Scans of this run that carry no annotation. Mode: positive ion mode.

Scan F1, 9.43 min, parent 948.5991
top (above 50% of base peak): 184.0740
high (20-50%): 86.0973
mid (5-20%): 125.0004, 890.5468, 891.5493
low (below 5%): 185.0778

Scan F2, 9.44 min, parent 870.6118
top (above 50% of base peak): 184.0740
mid (5-20%): 86.0973, 125.0004, 812.5575
low (below 5%): 91.9332, 146.9820, 185.0774, 813.5609

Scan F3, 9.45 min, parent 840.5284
top (above 50% of base peak): 184.0740
high (20-50%): 86.0973
mid (5-20%): 125.0005, 185.0779, 840.5341
low (below 5%): 60.0816, 341.3059, 804.5530

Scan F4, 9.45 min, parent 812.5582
top (above 50% of base peak): 184.0740
mid (5-20%): 86.0973, 125.0004, 812.5596
low (below 5%): 60.0818, 185.0776

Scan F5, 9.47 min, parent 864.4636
top (above 50% of base peak): 184.0741
high (20-50%): 86.0973
mid (5-20%): 125.0005, 185.0775, 864.4686
low (below 5%): 60.0818, 91.9312, 104.1077

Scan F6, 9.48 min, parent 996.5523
top (above 50% of base peak): 184.0740
high (20-50%): 86.0973
mid (5-20%): 125.0004, 996.5533
low (below 5%): 71.0737, 91.9312, 104.1076, 185.0775, 960.5684

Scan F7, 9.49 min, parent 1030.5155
top (above 50% of base peak): 184.0740
high (20-50%): 86.0973
mid (5-20%): 125.0007, 1030.5112
low (below 5%): 185.0773, 198.0897

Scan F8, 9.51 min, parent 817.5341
top (above 50% of base peak): 184.0741
high (20-50%): 86.0973
mid (5-20%): 125.0006, 185.0778, 817.5410
low (below 5%): 60.0818, 91.9283, 186.0790, 780.5557, 781.5496

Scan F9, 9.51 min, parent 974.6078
top (above 50% of base peak): 184.0741
high (20-50%): 86.0973
mid (5-20%): 125.0003, 916.5571, 917.5623
low (below 5%): 91.9307, 98.9848, 104.1077, 185.0778, 915.5449

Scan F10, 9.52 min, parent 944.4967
top (above 50% of base peak): 184.0741
high (20-50%): 86.0973
mid (5-20%): 125.0004, 185.0775, 944.4881
low (below 5%): 71.0738, 91.9303

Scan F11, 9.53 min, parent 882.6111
top (above 50% of base peak): 184.0740
mid (5-20%): 86.0973, 125.0004
low (below 5%): 185.0770, 756.5554, 788.5838, 824.5565

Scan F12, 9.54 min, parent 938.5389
top (above 50% of base peak): 184.0741
high (20-50%): 86.0973, 938.5435
mid (5-20%): 125.0005, 146.9822, 683.5245, 879.4563
low (below 5%): 91.9310, 185.0781, 681.5069, 682.5057, 684.5272, 902.5561

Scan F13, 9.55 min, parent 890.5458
top (above 50% of base peak): 184.0740
mid (5-20%): 86.0973, 125.0004, 890.5476
low (below 5%): 185.0774

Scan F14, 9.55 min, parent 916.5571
top (above 50% of base peak): 184.0741
mid (5-20%): 86.0974, 125.0005, 916.5585
low (below 5%): 185.0777

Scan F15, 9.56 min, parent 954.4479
top (above 50% of base peak): 184.0741
high (20-50%): 86.0974
mid (5-20%): 125.0005, 185.0778, 198.0896, 954.4527
low (below 5%): 71.0739, 91.9313, 895.5597

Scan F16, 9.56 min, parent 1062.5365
top (above 50% of base peak): 184.0742
high (20-50%): 86.0974, 1062.5386
mid (5-20%): 125.0005, 185.0775
low (below 5%): 98.9849

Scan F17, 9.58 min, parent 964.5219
top (above 50% of base peak): 184.0741
high (20-50%): 86.0973
mid (5-20%): 125.0005, 185.0782, 906.5626, 964.5289
low (below 5%): 91.9324, 104.1076, 905.5593, 928.5385

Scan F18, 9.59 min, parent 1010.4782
top (above 50% of base peak): 184.0741
high (20-50%): 86.0973
mid (5-20%): 91.9331, 125.0004, 185.0778, 1010.4818
low (below 5%): 71.0737, 146.9822, 679.4888

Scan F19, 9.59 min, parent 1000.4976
top (above 50% of base peak): 184.0741
high (20-50%): 86.0973
mid (5-20%): 125.0005, 185.0778, 1000.5083
low (below 5%): 87.1004

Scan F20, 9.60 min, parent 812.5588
top (above 50% of base peak): 184.0740
mid (5-20%): 86.0973, 125.0004, 812.5581
low (below 5%): 60.0818, 185.0773

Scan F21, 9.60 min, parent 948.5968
top (above 50% of base peak): 184.0741
high (20-50%): 890.5463
mid (5-20%): 86.0973, 125.0004, 891.5510
low (below 5%): 185.0776

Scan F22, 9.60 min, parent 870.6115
top (above 50% of base peak): 184.0741
mid (5-20%): 86.0973, 125.0004, 812.5597, 813.5621
low (below 5%): 185.0775

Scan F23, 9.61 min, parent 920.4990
top (above 50% of base peak): 184.0741
mid (5-20%): 86.0973, 125.0005, 185.0777

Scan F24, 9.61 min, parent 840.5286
top (above 50% of base peak): 184.0741
high (20-50%): 86.0974
mid (5-20%): 125.0003, 840.5322
low (below 5%): 60.0816, 71.0738, 91.9338, 185.0782

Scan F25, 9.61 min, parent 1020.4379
top (above 50% of base peak): 184.0741
high (20-50%): 86.0974
mid (5-20%): 91.9314, 125.0002, 185.0771, 1020.4422
low (below 5%): 71.0737, 104.1075, 198.0901

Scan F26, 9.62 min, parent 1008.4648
top (above 50% of base peak): 184.0741
high (20-50%): 86.0974, 1008.4552
mid (5-20%): 125.0004, 146.9821, 185.0777
low (below 5%): 71.0737, 679.4886, 680.4890

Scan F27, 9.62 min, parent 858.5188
top (above 50% of base peak): 184.0741
high (20-50%): 86.0974
mid (5-20%): 125.0005, 858.5211
low (below 5%): 60.0818, 185.0775, 198.0898, 822.5427

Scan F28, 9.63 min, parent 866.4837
top (above 50% of base peak): 184.0741
high (20-50%): 86.0974
mid (5-20%): 91.9292, 125.0006, 146.9824, 185.0776, 611.4660, 866.4807
low (below 5%): 60.0816, 71.0739, 91.9353, 186.0796, 807.4166

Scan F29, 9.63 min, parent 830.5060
top (above 50% of base peak): 184.0741
mid (5-20%): 86.0973, 125.0004, 185.0776
low (below 5%): 59.0611, 60.0817, 756.5545, 830.4999

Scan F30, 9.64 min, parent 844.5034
top (above 50% of base peak): 184.0741
mid (5-20%): 86.0973, 125.0005, 844.5052
low (below 5%): 60.0818, 185.0779

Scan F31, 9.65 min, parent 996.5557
top (above 50% of base peak): 184.0740
high (20-50%): 86.0973
mid (5-20%): 125.0005, 185.0775, 996.5553
low (below 5%): 71.0736, 91.9339, 98.9850

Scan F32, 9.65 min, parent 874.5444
top (above 50% of base peak): 184.0741
high (20-50%): 86.0973
mid (5-20%): 125.0005, 185.0777, 874.5449
low (below 5%): 91.9313

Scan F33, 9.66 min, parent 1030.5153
top (above 50% of base peak): 184.0742
high (20-50%): 86.0973
mid (5-20%): 125.0004, 185.0772, 1030.5106
low (below 5%): 98.9847, 198.0901

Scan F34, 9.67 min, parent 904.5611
top (above 50% of base peak): 184.0740
high (20-50%): 86.0973
mid (5-20%): 125.0005, 904.5645
low (below 5%): 185.0776

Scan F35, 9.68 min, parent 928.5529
top (above 50% of base peak): 184.0741
high (20-50%): 86.0973, 928.5479
mid (5-20%): 91.9321, 125.0004, 146.9822, 185.0775, 671.5234, 672.5298
low (below 5%): 71.0738, 869.4629

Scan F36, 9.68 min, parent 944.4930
top (above 50% of base peak): 184.0741
high (20-50%): 86.0973
mid (5-20%): 125.0003, 185.0772, 944.4908
low (below 5%): 71.0738, 91.9313, 146.9822

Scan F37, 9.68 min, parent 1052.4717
top (above 50% of base peak): 184.0742
high (20-50%): 86.0973, 1052.4723
mid (5-20%): 91.9300, 125.0005
low (below 5%): 98.9849, 185.0774

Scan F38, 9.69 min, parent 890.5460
top (above 50% of base peak): 184.0740
mid (5-20%): 86.0973, 125.0005, 890.5468
low (below 5%): 185.0776

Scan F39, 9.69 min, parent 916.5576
top (above 50% of base peak): 184.0741
high (20-50%): 86.0973
mid (5-20%): 125.0004, 916.5520
low (below 5%): 71.0738, 185.0775, 880.5817

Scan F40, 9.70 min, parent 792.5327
top (above 50% of base peak): 184.0741
high (20-50%): 86.0973
mid (5-20%): 125.0004, 792.5318
low (below 5%): 60.0817, 91.9331, 185.0770

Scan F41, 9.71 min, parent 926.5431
top (above 50% of base peak): 184.0740
high (20-50%): 86.0973, 671.5250, 926.5470
mid (5-20%): 91.9331, 125.0005, 146.9825, 185.0781, 672.5296, 867.4738
low (below 5%): 71.0737

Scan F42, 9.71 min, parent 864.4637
top (above 50% of base peak): 184.0741
mid (5-20%): 86.0973, 125.0005, 185.0777, 864.4619
low (below 5%): 60.0818

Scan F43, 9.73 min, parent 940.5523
top (above 50% of base peak): 184.0741
high (20-50%): 86.0974
mid (5-20%): 125.0004, 146.9821, 185.0777, 940.5615
low (below 5%): 71.0738, 91.9292, 649.4818, 683.5251, 685.5401

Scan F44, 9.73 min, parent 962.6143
top (above 50% of base peak): 184.0741
high (20-50%): 86.0973
mid (5-20%): 125.0005, 904.5630, 905.5613
low (below 5%): 71.0737, 91.9316, 185.0775

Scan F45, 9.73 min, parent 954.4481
top (above 50% of base peak): 184.0741
high (20-50%): 86.0974
mid (5-20%): 125.0004, 185.0774, 954.4479
low (below 5%): 71.0738, 91.9336, 104.1078, 198.0901, 895.5433

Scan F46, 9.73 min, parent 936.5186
top (above 50% of base peak): 184.0741
high (20-50%): 86.0973
mid (5-20%): 125.0005, 185.0775, 936.5217
low (below 5%): 681.5080

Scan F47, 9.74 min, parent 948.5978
top (above 50% of base peak): 184.0741
high (20-50%): 890.5465
mid (5-20%): 86.0973, 125.0004, 891.5493
low (below 5%): 185.0775

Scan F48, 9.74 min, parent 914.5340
top (above 50% of base peak): 184.0741
high (20-50%): 86.0974, 914.5347
mid (5-20%): 125.0005, 146.9823, 657.5092, 658.5131, 855.4525
low (below 5%): 71.0739, 91.9306, 95.0860, 185.0778, 627.4930, 659.5177

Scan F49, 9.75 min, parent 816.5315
top (above 50% of base peak): 184.0740
high (20-50%): 86.0973
mid (5-20%): 125.0004, 185.0774, 816.5334
low (below 5%): 60.0818

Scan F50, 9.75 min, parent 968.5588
top (above 50% of base peak): 184.0741
high (20-50%): 86.0973
mid (5-20%): 125.0005, 185.0778
low (below 5%): 71.0737, 104.1076

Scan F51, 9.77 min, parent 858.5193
top (above 50% of base peak): 184.0741
high (20-50%): 86.0973
mid (5-20%): 125.0004, 198.0899, 858.5204
low (below 5%): 60.0818, 185.0775, 822.5436

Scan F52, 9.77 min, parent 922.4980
top (above 50% of base peak): 184.0740
high (20-50%): 86.0973
mid (5-20%): 125.0004, 185.0775, 922.5064

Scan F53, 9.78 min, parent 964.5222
top (above 50% of base peak): 184.0741
high (20-50%): 86.0973
mid (5-20%): 125.0004, 185.0778, 906.5600, 964.5290
low (below 5%): 91.9284, 905.5631

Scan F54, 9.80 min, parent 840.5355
top (above 50% of base peak): 184.0741
high (20-50%): 86.0974
mid (5-20%): 125.0005, 185.0777, 840.5414
low (below 5%): 60.0818, 71.0739

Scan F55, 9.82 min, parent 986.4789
top (above 50% of base peak): 184.0741
high (20-50%): 86.0973
mid (5-20%): 125.0004, 185.0778, 986.4841
low (below 5%): 71.0739, 950.5035

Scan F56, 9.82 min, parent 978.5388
top (above 50% of base peak): 184.0741
high (20-50%): 86.0974
mid (5-20%): 125.0005, 185.0774, 978.5434
low (below 5%): 71.0739, 87.1005, 104.1076, 920.5150

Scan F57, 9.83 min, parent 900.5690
top (above 50% of base peak): 184.0741
high (20-50%): 86.0974
mid (5-20%): 125.0005, 185.0776
low (below 5%): 900.5648

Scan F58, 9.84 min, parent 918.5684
top (above 50% of base peak): 184.0740
mid (5-20%): 86.0973, 125.0004, 185.0776, 918.5789

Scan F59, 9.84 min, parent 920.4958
top (above 50% of base peak): 184.0741
mid (5-20%): 86.0973, 125.0004, 185.0777, 920.5009

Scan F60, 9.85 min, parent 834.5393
top (above 50% of base peak): 184.0740
high (20-50%): 86.0973
mid (5-20%): 91.9311, 125.0006, 146.9823, 615.4971, 834.5374
low (below 5%): 59.0612, 60.0816, 185.0779, 616.5023, 784.5834

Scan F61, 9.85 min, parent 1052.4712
top (above 50% of base peak): 184.0741
high (20-50%): 86.0973, 1052.4714
mid (5-20%): 91.9305, 125.0005, 185.0781
low (below 5%): 98.9848

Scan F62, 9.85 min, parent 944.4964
top (above 50% of base peak): 184.0741
high (20-50%): 86.0973
mid (5-20%): 125.0003, 185.0776, 944.5014
low (below 5%): 91.9338, 104.1076, 146.9818

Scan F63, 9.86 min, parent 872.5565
top (above 50% of base peak): 184.0741
mid (5-20%): 86.0973, 125.0004, 872.5566
low (below 5%): 185.0776

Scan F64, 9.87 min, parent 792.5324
top (above 50% of base peak): 184.0741
high (20-50%): 86.0973
mid (5-20%): 125.0004, 792.5326
low (below 5%): 60.0818, 91.9318, 185.0776, 756.5515

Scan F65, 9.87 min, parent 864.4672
top (above 50% of base peak): 184.0741
high (20-50%): 86.0973
mid (5-20%): 125.0004, 185.0777, 864.4631
low (below 5%): 60.0818

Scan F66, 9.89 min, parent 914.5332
top (above 50% of base peak): 184.0741
high (20-50%): 86.0973, 914.5355
mid (5-20%): 125.0003, 146.9822, 469.3302, 657.5088, 658.5121, 855.4556
low (below 5%): 71.0739, 91.9314, 185.0772, 469.3774, 643.4969

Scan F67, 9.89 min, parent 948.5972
top (above 50% of base peak): 184.0740
high (20-50%): 890.5456
mid (5-20%): 86.0973, 125.0004, 891.5493
low (below 5%): 185.0776

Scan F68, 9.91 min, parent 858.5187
top (above 50% of base peak): 184.0741
high (20-50%): 86.0973
mid (5-20%): 125.0005, 858.5197
low (below 5%): 60.0818, 185.0782, 198.0898

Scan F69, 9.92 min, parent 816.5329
top (above 50% of base peak): 184.0741
high (20-50%): 86.0973
mid (5-20%): 125.0005, 816.5323
low (below 5%): 60.0818, 185.0780

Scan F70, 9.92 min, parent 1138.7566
top (above 50% of base peak): 163.1124, 184.0742, 219.1750, 563.2302
high (20-50%): 107.0501, 619.2915, 675.3571, 729.2921, 731.4185, 785.3589, 841.4146, 1138.7568
mid (5-20%): 86.0975, 149.0608

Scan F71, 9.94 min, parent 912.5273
top (above 50% of base peak): 86.0974, 184.0741, 657.5091, 912.5306
high (20-50%): 146.9823, 658.5127
mid (5-20%): 71.0739, 125.0004, 185.0776, 643.4924, 781.5089, 853.4529, 854.4686
low (below 5%): 73.0574

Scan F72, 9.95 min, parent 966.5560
top (above 50% of base peak): 184.0740
high (20-50%): 86.0973
mid (5-20%): 125.0004, 185.0776, 966.5563
low (below 5%): 71.0736, 91.9314, 104.1075, 930.5789

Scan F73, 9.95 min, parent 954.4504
top (above 50% of base peak): 184.0741
high (20-50%): 86.0973
mid (5-20%): 125.0005, 185.0778, 954.4561
low (below 5%): 198.0899, 895.5338

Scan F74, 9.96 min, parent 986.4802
top (above 50% of base peak): 184.0740
mid (5-20%): 86.0973, 125.0004, 185.0778, 986.4822
low (below 5%): 71.0739, 98.9850, 950.5095

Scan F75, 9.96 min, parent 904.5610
top (above 50% of base peak): 184.0741
mid (5-20%): 86.0973, 125.0004, 198.0896, 904.5693
low (below 5%): 91.9310, 185.0779

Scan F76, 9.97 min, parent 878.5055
top (above 50% of base peak): 184.0741
high (20-50%): 86.0973
mid (5-20%): 125.0004, 185.0776
low (below 5%): 878.5017

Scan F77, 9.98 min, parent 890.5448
top (above 50% of base peak): 184.0740
mid (5-20%): 86.0973, 125.0004, 890.5458
low (below 5%): 185.0775

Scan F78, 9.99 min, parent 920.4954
top (above 50% of base peak): 184.0740
mid (5-20%): 86.0973, 125.0004, 185.0777, 920.5015

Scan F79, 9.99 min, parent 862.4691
top (above 50% of base peak): 184.0740
high (20-50%): 86.0973
mid (5-20%): 125.0003
low (below 5%): 60.0817, 104.1077, 185.0779

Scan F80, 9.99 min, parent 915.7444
top (above 50% of base peak): 184.0741
high (20-50%): 86.0973, 469.3744
mid (5-20%): 125.0004, 146.9823, 470.3792, 657.5084, 658.5111
low (below 5%): 71.0740, 185.0777, 659.5131, 855.4509, 857.4517, 880.5876

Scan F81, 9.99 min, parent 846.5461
top (above 50% of base peak): 184.0741
high (20-50%): 86.0973, 627.4977
mid (5-20%): 91.9293, 125.0003, 146.9824, 185.0780, 628.5029, 751.4895, 810.5657, 811.5714
low (below 5%): 60.0816, 71.0736, 81.0706

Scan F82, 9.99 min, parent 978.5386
top (above 50% of base peak): 184.0741
high (20-50%): 86.0973
mid (5-20%): 125.0005, 185.0776, 920.5017, 978.5423
low (below 5%): 71.0739, 91.9311, 104.1077, 198.0901, 942.5531

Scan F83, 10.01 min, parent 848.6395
top (above 50% of base peak): 184.0740
high (20-50%): 86.0973
mid (5-20%): 125.0004
low (below 5%): 60.0817, 91.9321, 146.9823, 185.0776, 627.4993, 628.5010, 756.5573, 784.5896, 810.5563, 811.5677, 812.5795

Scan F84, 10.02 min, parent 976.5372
top (above 50% of base peak): 184.0740
high (20-50%): 86.0973
mid (5-20%): 125.0004, 976.5410
low (below 5%): 98.9848, 104.1076, 185.0780, 198.0900, 918.5779, 940.5670

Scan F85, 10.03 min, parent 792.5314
top (above 50% of base peak): 184.0740
high (20-50%): 86.0973, 792.5330
mid (5-20%): 125.0004
low (below 5%): 60.0818, 71.0738, 185.0772

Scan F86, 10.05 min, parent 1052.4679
top (above 50% of base peak): 184.0741
high (20-50%): 86.0973, 1052.4695
mid (5-20%): 125.0005, 185.0779
low (below 5%): 98.9848, 104.1077

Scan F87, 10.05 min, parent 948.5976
top (above 50% of base peak): 184.0741
high (20-50%): 890.5469
mid (5-20%): 86.0973, 125.0005, 891.5507
low (below 5%): 185.0776

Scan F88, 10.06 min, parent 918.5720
top (above 50% of base peak): 184.0740
mid (5-20%): 86.0973, 125.0004
low (below 5%): 185.0777

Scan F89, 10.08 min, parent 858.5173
top (above 50% of base peak): 184.0740
high (20-50%): 86.0973
mid (5-20%): 125.0003, 858.5197
low (below 5%): 60.0817, 104.1077, 185.0776

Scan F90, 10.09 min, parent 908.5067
top (above 50% of base peak): 184.0741
mid (5-20%): 86.0973, 125.0005, 908.5114
low (below 5%): 104.1076, 185.0775

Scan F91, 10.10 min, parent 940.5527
top (above 50% of base peak): 184.0741
high (20-50%): 86.0974, 940.5663
mid (5-20%): 125.0005, 146.9822, 185.0778, 685.5403, 686.5414, 881.4893
low (below 5%): 71.0738, 91.9285, 104.1077, 649.4816, 683.5252

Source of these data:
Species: Homo sapiens
MS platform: Q-Exactive
Preparation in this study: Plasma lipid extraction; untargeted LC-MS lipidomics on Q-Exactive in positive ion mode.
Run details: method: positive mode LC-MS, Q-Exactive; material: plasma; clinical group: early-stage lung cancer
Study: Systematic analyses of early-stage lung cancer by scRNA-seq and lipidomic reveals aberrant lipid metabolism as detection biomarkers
